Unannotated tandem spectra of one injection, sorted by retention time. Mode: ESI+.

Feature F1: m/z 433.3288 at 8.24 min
433.327 (73), 415.358 (25), 347.188 (50), 329.177 (100), 328.180 (10), 327.158 (10), 311.169 (24), 309.150 (29), 269.190 (7), 81.070 (6)

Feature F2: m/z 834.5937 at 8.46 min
184.073 (100), 166.121 (5), 164.117 (6), 146.982 (12), 120.124 (6), 86.096 (23), 66.892 (5), 64.091 (6)

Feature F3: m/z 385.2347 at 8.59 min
385.235 (100), 203.139 (8), 184.073 (38), 163.213 (7), 125.001 (7), 113.114 (7), 80.948 (9)

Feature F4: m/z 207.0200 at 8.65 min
184.001 (11), 165.991 (8), 165.113 (8), 156.990 (5), 148.087 (3), 133.975 (37), 124.087 (3), 116.972 (6), 115.964 (100), 113.963 (3)

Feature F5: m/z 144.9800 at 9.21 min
144.982 (4), 121.966 (100), 120.965 (4), 103.955 (10), 62.929 (21)

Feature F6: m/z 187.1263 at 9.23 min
187.124 (57), 154.955 (34), 145.981 (32), 122.964 (100), 88.021 (68), 83.085 (9), 63.928 (8), 56.087 (6), 52.972 (7)

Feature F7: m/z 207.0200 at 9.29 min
184.001 (10), 166.097 (2), 165.991 (6), 165.113 (10), 156.991 (6), 133.975 (36), 124.087 (3), 116.972 (6), 115.964 (100)

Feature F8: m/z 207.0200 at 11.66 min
184.002 (14), 166.889 (2), 165.991 (5), 156.991 (4), 133.975 (33), 116.971 (4), 115.964 (100), 71.931 (2)

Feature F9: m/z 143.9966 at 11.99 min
122.019 (26), 121.966 (100), 120.980 (7), 120.965 (22), 120.023 (7), 103.956 (9), 102.970 (15), 88.023 (42), 84.960 (61), 79.018 (57), 70.013 (6), 62.929 (19), 60.958 (8), 56.965 (10)

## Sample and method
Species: Homo sapiens
MS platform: Q Exactive
This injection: extract: methanol-water (4:1); clinical group: sleep deprivation; time: Visit2; sampling clock time: 5:20; method: C18 positive mode Q Exactive; material: blood plasma
Study: ONR Primary - Human-Plasma
